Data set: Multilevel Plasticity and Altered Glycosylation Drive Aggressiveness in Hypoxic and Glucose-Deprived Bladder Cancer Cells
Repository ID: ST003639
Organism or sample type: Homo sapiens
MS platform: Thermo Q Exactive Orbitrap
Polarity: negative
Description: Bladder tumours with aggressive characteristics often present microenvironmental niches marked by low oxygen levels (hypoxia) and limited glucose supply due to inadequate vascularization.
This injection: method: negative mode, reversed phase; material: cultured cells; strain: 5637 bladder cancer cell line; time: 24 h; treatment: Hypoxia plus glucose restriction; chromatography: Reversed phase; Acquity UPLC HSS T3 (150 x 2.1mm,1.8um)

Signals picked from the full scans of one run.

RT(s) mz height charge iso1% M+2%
5 267.9113 6.2e5 - - -
6 150.9823 1.2e7 1 2 1
6 146.9380 5.1e6 1 3 -
6 228.9606 3.6e6 - - -
6 256.9559 1.2e6 - - -
6 250.9083 8.7e5 - - -
6 134.9872 6.8e5 - - -
8 224.9091 4.1e6 - - -
10 152.9780 1.3e6 - - -
14 145.9411 9.0e5 - - -
21 196.8849 1.1e6 - - -
21 102.9478 9.2e5 - - -
22 291.8846 1.1e6 - - -
22 163.9284 7.3e5 - - -
23 174.9558 9.8e6 - - -
23 207.9190 2.1e6 - - -
27 190.9283 7.0e6 1 3 -
27 195.9679 9.9e5 - - -
29 164.9269 8.4e5 - - -
30 189.9314 1.3e6 - - -
35 187.8609 3.0e6 - - -
35 197.8898 2.7e6 - - -
35 307.8571 2.3e6 - - -
35 189.8580 2.1e6 1 4 -
35 240.9114 1.8e6 - - -
35 216.8772 1.7e6 - - -
35 191.9461 1.4e6 - - -
35 199.8869 9.2e5 - - -
35 153.8994 8.7e5 - - -
35 168.8867 8.7e5 - - -
35 180.9186 6.5e5 - - -
35 123.9012 6.1e5 - - -
37 214.8802 5.3e6 - - -
37 241.8995 3.5e6 - - -
37 239.9036 2.5e6 - - -
37 122.8934 8.1e5 - - -
37 195.9062 6.2e5 - - -
38 96.9591 3.7e6 - - -
38 197.9023 2.2e6 - - -
38 179.9360 1.6e6 - - -
38 199.8994 6.5e5 - - -
38 229.8746 6.1e5 - - -
39 207.9312 8.3e6 - - -
39 158.9781 3.4e6 1 3 14
39 215.8687 1.3e6 - - -
39 205.8398 1.2e6 - - -
39 207.8369 1.1e6 - - -
39 224.9214 1.1e6 - - -
39 187.8733 9.8e5 - - -
39 217.8658 8.2e5 - - -
39 275.9069 6.8e5 - - -
39 189.8704 6.3e5 - - -
42 178.9775 3.7e7 1 4 -
42 206.9728 4.0e6 - - -
42 146.9653 3.1e6 - - -
42 132.8671 1.4e6 - - -
42 134.8643 1.1e6 - - -
43 129.9750 3.4e6 - - -
43 242.9440 1.9e6 - - -
43 258.9166 1.6e6 - - -
43 365.8890 1.2e6 - - -
43 226.9662 1.0e6 - - -
43 333.9391 1.0e6 - - -
43 362.9423 8.7e5 1 17 -
43 306.9201 8.0e5 - - -
43 433.8767 7.3e5 - - -
43 401.9267 7.2e5 - - -
43 186.9292 7.0e5 - - -
43 265.9514 6.3e5 - - -
43 238.9321 6.1e5 - - -
45 520.9117 1.7e7 - - -
45 588.8995 1.2e7 - - -
45 656.8873 5.9e6 - - -
45 394.8918 5.7e6 1 9 3
45 326.9043 2.3e6 1 6 -
45 462.8799 1.4e6 1 9 -
45 378.9196 1.3e6 - - -
45 530.8675 1.2e6 - - -
45 598.8555 1.1e6 - - -
45 514.8946 9.8e5 - - -
45 446.9072 9.4e5 - - -
45 666.8434 8.7e5 - - -
45 393.8949 8.3e5 - - -
45 582.8824 7.7e5 - - -
45 254.9175 7.3e5 - - -
45 734.8314 6.1e5 - - -
46 112.9847 7.9e7 1 2 1
46 248.9610 4.6e7 1 5 2
46 316.9487 4.2e7 1 6 2
46 384.9366 2.6e7 1 7 -
46 452.9242 2.2e7 1 8 -
46 180.9727 1.6e7 1 3 -
46 468.8980 9.1e6 - - -
46 536.8857 8.9e6 - - -
46 604.8736 7.0e6 - - -
46 400.9104 6.6e6 - - -
46 332.9229 6.2e6 - - -
46 264.9352 3.5e6 - - -
46 128.9587 1.3e6 - - -
46 410.8658 7.5e5 - - -
47 228.0645 4.8e6 - - -
47 164.9565 6.7e5 - - -
48 102.9558 2.6e6 - - -
48 140.0111 9.7e5 - - -
48 104.9529 8.9e5 - - -
48 131.0454 6.8e5 - - -
48 145.0611 6.5e5 - - -
48 118.0501 6.2e5 - - -
50 146.0452 2.3e7 1 5 -
50 92.9269 2.0e7 - - -
50 215.0328 1.8e7 - - -
50 94.9240 1.4e7 - - -
50 132.0294 1.3e7 1 5 -
50 168.0426 7.5e6 1 4 -
50 124.0065 7.0e6 - - -
50 217.0299 5.8e6 - - -
50 150.8859 3.2e6 - - -
50 152.8830 3.1e6 - - -
50 96.9211 2.1e6 - - -
50 108.9010 1.6e6 - - -
50 272.8434 1.4e6 - - -
50 197.7969 1.2e6 - - -
50 266.0054 1.2e6 - - -
50 154.8801 1.1e6 - - -
50 330.8021 9.9e5 - - -
50 110.8980 9.8e5 - - -
50 328.8050 6.0e5 - - -
51 212.8869 2.6e6 - - -
51 80.9737 2.0e6 - - -
51 78.9579 1.4e6 - - -
51 308.0996 1.4e6 1 16 -
51 229.0122 1.2e6 - - -
51 270.8463 1.1e6 - - -
51 82.9708 1.0e6 - - -
51 280.0364 9.0e5 - - -
51 251.9897 7.9e5 - - -
51 313.0452 7.8e5 - - -
51 332.8467 7.2e5 - - -
51 197.8811 6.6e5 - - -
51 334.8437 5.9e5 - - -
52 154.9276 9.9e6 - - -
52 135.0304 4.3e6 - - -
52 156.9247 3.5e6 - - -
52 274.8879 1.4e6 - - -
52 257.8118 1.1e6 - - -
52 259.8089 9.8e5 - - -
52 198.9177 9.2e5 - - -
52 136.9169 8.1e5 - - -
53 197.8078 2.1e8 1 2 47
53 195.8110 1.7e8 - - -
53 201.8018 2.1e7 1 2 8
53 193.8156 9.6e6 - - -
53 132.9455 4.6e6 - - -
53 196.8113 3.4e6 1 24 -
53 128.0345 3.1e6 1 5 -
53 216.9285 3.0e6 - - -
53 134.9426 1.6e6 - - -
53 221.8346 8.2e5 - - -
53 199.7952 7.4e5 - - -
53 199.7970 6.2e5 - - -
53 147.0292 6.0e5 - - -
54 154.8979 1.6e6 - - -
54 158.9196 1.1e6 - - -
54 156.8950 9.1e5 - - -
54 413.6511 7.6e5 - - -
54 160.9167 7.3e5 - - -
54 441.6822 7.1e5 - - -
56 96.9685 2.3e7 - - -
56 144.8690 4.6e6 - - -
56 146.8661 4.1e6 - - -
56 161.8418 3.6e6 - - -
56 158.8462 3.1e6 - - -
56 159.8446 2.7e6 1 5 -
56 206.8698 1.9e6 - - -
56 163.8389 1.8e6 - - -
56 222.8424 1.8e6 - - -
56 148.8632 1.4e6 - - -
56 130.9244 1.4e6 - - -
56 130.8884 1.3e6 1 12 34
56 208.8669 1.2e6 - - -
56 224.8395 1.1e6 - - -
56 128.8913 1.1e6 1 16 -
56 224.8664 9.6e5 - - -
56 132.9216 7.5e5 - - -
56 192.8812 7.1e5 - - -
56 264.8292 7.1e5 - - -
56 411.6539 6.8e5 - - -
56 266.8263 6.6e5 - - -
56 262.7847 6.2e5 - - -
56 204.8251 6.0e5 - - -
57 160.8416 4.9e7 - - -
57 162.8386 4.6e7 - - -
57 164.8356 1.4e7 - - -
57 96.9591 5.3e6 - - -
57 89.0233 3.9e6 1 4 -
57 194.9465 2.7e6 - - -
57 176.9356 2.0e6 - - -
57 166.8327 1.5e6 - - -
57 284.8432 9.4e5 - - -
57 314.9063 6.9e5 - - -
58 96.9685 2.4e7 - - -
58 78.9579 1.9e6 - - -
59 216.9192 1.5e6 - - -
59 154.9182 1.3e6 - - -
59 186.8653 1.1e6 - - -
59 119.9461 9.0e5 - - -
61 96.9592 1.1e7 - - -
62 255.8228 3.0e6 - - -
62 257.8198 2.8e6 - - -
62 168.9486 1.2e6 - - -
62 259.8169 9.5e5 - - -
62 186.8560 8.2e5 - - -
63 102.9559 7.4e5 - - -
66 219.8457 1.0e6 - - -
67 177.8445 1.8e6 - - -
67 179.8416 1.8e6 - - -
67 221.8428 5.9e5 - - -
69 205.8399 1.5e7 1 1 94
69 209.8339 4.5e6 - - -
69 187.8733 3.4e6 - - -
69 189.8704 2.1e6 - - -
69 170.8705 2.0e6 - - -
69 161.8494 1.8e6 - - -
69 163.8464 1.7e6 - - -
69 122.8934 1.6e6 - - -
69 157.8625 1.5e6 - - -
69 127.8695 1.1e6 - - -
69 203.8444 9.0e5 - - -
69 159.8596 8.7e5 - - -
70 217.8658 2.0e6 - - -
70 125.8724 1.6e6 - - -
70 265.8518 6.7e5 - - -
71 241.8926 6.9e5 - - -
72 197.9023 2.7e6 - - -
72 179.9360 1.0e6 - - -
72 199.8994 9.1e5 - - -
72 222.8301 7.1e5 - - -
72 224.8272 6.5e5 - - -
74 207.9313 5.2e6 - - -
74 215.8687 3.2e6 - - -
74 196.8943 8.5e5 - - -
74 229.8746 7.8e5 - - -
74 235.9266 7.5e5 - - -
74 225.8976 6.3e5 - - -
78 135.0306 9.3e6 1 5 1
78 306.0777 7.9e6 1 11 -
78 151.0256 7.4e6 - - -
78 128.0346 5.4e6 - - -
78 178.9202 1.9e6 - - -
78 213.8892 1.7e6 - - -
78 188.9491 1.5e6 - - -
78 180.0664 1.5e6 - - -
78 218.9826 1.3e6 - - -
78 176.9983 1.3e6 - - -
78 215.8865 1.2e6 - - -
78 111.0191 1.1e6 - - -
78 147.0293 9.0e5 - - -
78 233.9474 8.6e5 - - -
78 214.8973 6.6e5 - - -
78 320.0634 6.1e5 - - -
78 157.0114 5.9e5 - - -
78 180.9174 5.8e5 - - -
87 130.0866 2.7e6 1 6 -
87 276.0186 8.3e5 - - -
88 267.0744 1.9e6 1 12 -
88 117.0185 1.3e6 - - -
97 307.8571 1.1e6 - - -
104 164.0713 7.0e6 1 10 -
104 310.0031 9.9e5 - - -
104 294.0308 5.8e5 - - -
107 115.0392 6.7e5 - - -
109 218.1037 1.7e6 - - -
115 239.9037 1.3e6 - - -
118 203.0825 2.0e6 - - -
120 198.0327 6.7e7 1 10 32
120 178.9775 2.5e7 1 3 2
120 150.9823 9.1e6 1 2 1
120 343.9640 5.4e6 1 13 29
120 327.9917 3.0e6 1 11 31
120 206.9728 2.1e6 1 4 -
120 266.0210 1.9e6 - - -
120 333.9354 1.5e6 - - -
120 350.9256 1.5e6 - - -
120 360.9546 1.2e6 - - -
120 342.9563 1.2e6 - - -
120 332.0135 1.1e6 - - -
120 286.0077 1.1e6 - - -
120 181.0059 1.0e6 - - -
120 304.0184 9.3e5 - - -
120 335.9324 8.4e5 - - -
120 342.9671 7.7e5 - - -
120 162.0556 7.5e5 - - -
120 312.0142 7.0e5 - - -
120 268.0182 6.2e5 - - -
121 145.0500 7.5e6 1 7 -
121 256.9558 1.8e6 - - -
125 129.0550 6.6e5 - - -
139 233.1035 2.5e6 - - -
141 159.0658 8.6e5 - - -
145 165.0189 7.7e6 1 9 -
145 121.0287 1.8e6 1 8 -
151 186.1135 8.7e5 - - -
157 209.0457 8.5e6 1 11 1
162 173.0817 3.4e6 1 9 -
162 131.0707 7.8e5 - - -
166 159.1022 1.4e6 - - -
174 228.9606 5.9e6 1 2 2
174 171.0660 1.2e6 1 8 -
174 307.1133 1.2e6 1 16 -
174 210.9498 5.9e5 - - -
175 353.0502 1.0e6 - - -
175 182.9545 6.4e5 - - -
183 250.9083 1.2e6 - - -
183 157.0865 8.4e5 - - -
187 195.9679 8.3e5 - - -
189 187.0974 5.5e6 1 10 -
191 226.0280 1.5e6 - - -
196 240.0438 1.1e6 - - -
204 145.0864 3.6e6 1 8 -
214 296.9824 1.1e6 - - -
215 182.9883 3.8e7 1 3 -
215 112.9847 1.6e7 1 2 -
215 228.9944 7.3e6 1 4 -
215 245.9848 3.5e6 1 4 -
215 132.9911 1.6e6 - - -
215 366.9856 1.2e6 - - -
215 166.9933 5.8e5 - - -
218 252.9465 6.9e5 - - -
221 201.1132 8.7e5 - - -
222 159.1021 1.9e6 1 8 -
222 230.1401 1.5e6 1 12 -
223 171.1023 1.0e6 1 13 -
225 138.0190 1.4e6 1 7 -
225 168.1026 1.1e6 - - -
232 325.8550 7.6e5 - - -
232 307.8679 6.4e5 - - -
234 308.8648 1.9e6 - - -
234 102.9478 1.5e6 - - -
234 239.0930 6.8e5 - - -
236 146.9380 7.6e6 - - -
236 230.8824 5.8e5 - - -
244 320.8873 3.2e6 - - -
244 333.0927 5.9e5 - - -
249 190.9283 8.8e6 - - -
249 189.9314 1.8e6 - - -
251 159.1022 8.0e5 - - -
255 211.0977 1.2e6 1 12 -
255 215.1291 6.7e5 - - -
262 242.1766 3.4e6 1 13 -
262 183.0045 7.4e5 - - -
265 171.1023 2.6e6 1 9 -
265 103.9193 1.4e6 - - -
269 173.1180 6.5e5 - - -
271 401.0891 1.0e6 1 21 -
274 152.0347 6.5e5 - - -
281 337.8777 8.0e5 - - -
281 188.9330 5.9e5 - - -
282 351.2189 2.2e6 1 22 -
285 240.9113 3.4e6 - - -
287 128.0345 1.5e6 - - -
287 310.8585 7.2e5 - - -
294 251.0965 3.4e6 1 11 5
296 174.9558 1.6e7 - - -
298 173.1180 1.0e6 1 13 -
304 236.9797 1.1e6 1 7 -
304 183.1025 8.8e5 - - -
306 209.0854 1.8e6 1 9 5
306 221.0822 1.8e6 1 12 -
306 194.9053 8.3e5 - - -
313 241.8995 7.4e6 - - -
313 224.9091 6.6e6 - - -
313 180.9187 1.3e6 - - -
313 195.9059 1.3e6 - - -
313 240.9027 9.8e5 - - -
315 484.2696 1.5e7 1 23 4
315 501.2600 1.3e6 - - -
315 474.2408 1.1e6 1 22 -
315 630.2009 7.5e5 1 22 -
317 104.9271 8.1e5 - - -
321 158.9781 2.9e6 1 2 -
321 299.1985 1.4e6 1 16 -
325 141.9119 6.4e5 - - -
326 484.2692 9.7e7 1 24 4
326 187.8609 1.6e7 - - -
326 197.8898 7.0e6 - - -
326 501.2598 6.7e6 1 22 4
326 474.2408 5.5e6 1 20 31
326 424.2484 3.4e6 1 22 -
326 207.9187 3.3e6 - - -
326 923.5418 3.1e6 1 46 13
326 153.8994 2.8e6 - - -
326 584.1948 2.7e6 1 25 -
326 152.9780 2.3e6 - - -
326 630.2007 2.2e6 1 23 8
326 199.8868 2.2e6 - - -
326 614.2280 2.1e6 1 27 7
326 126.8802 1.9e6 - - -
326 180.8994 1.8e6 - - -
326 552.2573 1.7e6 1 20 -
326 191.8550 1.6e6 - - -
